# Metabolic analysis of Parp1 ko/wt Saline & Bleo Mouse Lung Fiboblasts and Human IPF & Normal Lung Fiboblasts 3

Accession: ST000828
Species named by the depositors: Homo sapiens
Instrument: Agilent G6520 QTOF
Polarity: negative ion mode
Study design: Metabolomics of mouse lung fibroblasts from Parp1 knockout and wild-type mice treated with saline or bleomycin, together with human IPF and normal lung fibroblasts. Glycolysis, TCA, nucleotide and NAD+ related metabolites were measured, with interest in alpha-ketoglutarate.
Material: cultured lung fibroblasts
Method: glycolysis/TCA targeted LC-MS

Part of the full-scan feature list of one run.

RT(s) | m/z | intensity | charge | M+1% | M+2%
1205 | 867.004 | 8.3e2 | - | - | -
1205 | 1186.152 | 7.4e2 | - | - | -
1205 | 429.017 | 7.3e2 | - | - | -
1205 | 782.001 | 6.5e2 | - | - | -
1205 | 976.004 | 6.1e2 | - | - | -
1205 | 503.989 | 6.1e2 | - | - | -
1205 | 259.922 | 6.0e2 | - | - | -
1205 | 485.973 | 6.0e2 | - | - | -
1205 | 709.942 | 5.8e2 | - | - | -
1206 | 209.933 | 1.1e3 | - | - | -
1206 | 501.939 | 6.4e2 | - | - | -
1207 | 134.888 | 1.4e3 | - | - | -
1207 | 256.236 | 1.4e3 | - | - | -
1207 | 1005.970 | 1.3e3 | 1 | 39 | -
1207 | 440.038 | 8.9e2 | - | - | -
1207 | 176.044 | 7.6e2 | - | - | -
1207 | 332.911 | 6.6e2 | - | - | -
1207 | 250.976 | 6.2e2 | - | - | -
1207 | 298.999 | 6.1e2 | - | - | -
1209 | 346.055 | 5.8e2 | - | - | -
1209 | 866.008 | 5.8e2 | - | - | -
1210 | 281.246 | 1.2e3 | - | - | -
1210 | 193.051 | 9.7e2 | - | - | -
1210 | 179.013 | 8.6e2 | - | - | -
1210 | 1043.032 | 6.7e2 | - | - | -
1210 | 467.008 | 6.1e2 | - | - | -
1210 | 299.006 | 5.9e2 | - | - | -
1211 | 487.283 | 1.0e3 | - | - | -
1211 | 325.017 | 9.1e2 | - | - | -
1211 | 176.985 | 8.1e2 | - | - | -
1211 | 305.247 | 7.0e2 | - | - | -
1212 | 227.201 | 8.0e2 | - | - | -
1213 | 1046.010 | 9.5e2 | - | - | -
1213 | 345.086 | 6.9e2 | - | - | -
1214 | 249.037 | 1.7e3 | - | - | -
1215 | 257.922 | 8.8e2 | - | - | -
1216 | 248.043 | 6.8e2 | - | - | -
1216 | 489.278 | 5.9e2 | - | - | -
1217 | 299.004 | 8.8e2 | - | - | -
1218 | 336.895 | 9.5e2 | - | - | -
1219 | 233.923 | 1.1e3 | - | - | -
1219 | 470.255 | 7.0e2 | - | - | -
1219 | 194.938 | 6.9e2 | - | - | -
1220 | 387.018 | 7.9e2 | - | - | -
1220 | 192.902 | 7.3e2 | - | - | -
1220 | 314.906 | 5.9e2 | - | - | -
1221 | 209.934 | 8.1e2 | - | - | -
1221 | 257.925 | 5.8e2 | - | - | -
1222 | 234.922 | 1.1e3 | - | - | -
1222 | 176.983 | 8.2e2 | - | - | -
1222 | 168.912 | 7.8e2 | - | - | -
1222 | 172.830 | 7.0e2 | - | - | -
1223 | 143.106 | 9.4e2 | - | - | -
1223 | 230.915 | 7.6e2 | - | - | -
1223 | 136.864 | 7.1e2 | - | - | -
1224 | 249.034 | 1.5e3 | - | - | -
1224 | 312.905 | 1.1e3 | - | - | -
1225 | 197.042 | 1.4e3 | - | - | -
1225 | 259.920 | 7.5e2 | - | - | -
1226 | 152.936 | 7.4e2 | - | - | -
1226 | 294.995 | 6.6e2 | - | - | -
1226 | 259.025 | 6.4e2 | - | - | -
1227 | 115.074 | 6.6e2 | - | - | -
1228 | 285.101 | 8.4e2 | - | - | -
1228 | 248.886 | 6.6e2 | - | - | -
1228 | 364.886 | 6.5e2 | - | - | -
1229 | 240.051 | 1.6e3 | - | - | -
1229 | 358.016 | 1.4e3 | - | - | -
1229 | 292.891 | 9.7e2 | - | - | -
1229 | 406.955 | 6.1e2 | - | - | -
1230 | 368.997 | 1.9e3 | - | - | -
1231 | 427.022 | 1.5e3 | - | - | -
1231 | 256.234 | 1.2e3 | - | - | -
1231 | 1090.034 | 1.1e3 | - | - | -
1231 | 223.020 | 1.1e3 | - | - | -
1231 | 1007.995 | 9.5e2 | - | - | -
1231 | 142.020 | 9.2e2 | - | - | -
1231 | 984.987 | 8.8e2 | - | - | -
1231 | 378.944 | 7.5e2 | - | - | -
1231 | 693.962 | 7.3e2 | - | - | -
1231 | 725.533 | 6.7e2 | - | - | -
1231 | 434.899 | 6.4e2 | - | - | -
1231 | 866.003 | 6.0e2 | - | - | -
1231 | 294.989 | 5.9e2 | - | - | -
1231 | 709.940 | 5.8e2 | - | - | -
1232 | 174.986 | 6.2e2 | - | - | -
1233 | 209.934 | 1.2e3 | - | - | -
1233 | 94.980 | 6.3e2 | - | - | -
1234 | 194.904 | 1.2e3 | - | - | -
1234 | 450.875 | 9.5e2 | - | - | -
1234 | 259.019 | 7.7e2 | - | - | -
1235 | 194.910 | 1.3e3 | - | - | -
1235 | 246.889 | 1.0e3 | - | - | -
1235 | 192.954 | 8.5e2 | - | - | -
1235 | 116.069 | 7.0e2 | - | - | -
1235 | 156.943 | 6.7e2 | - | - | -
1236 | 249.038 | 1.1e3 | - | - | -
1236 | 121.031 | 8.5e2 | - | - | -
1236 | 241.013 | 6.4e2 | - | - | -
1236 | 452.875 | 6.0e2 | - | - | -
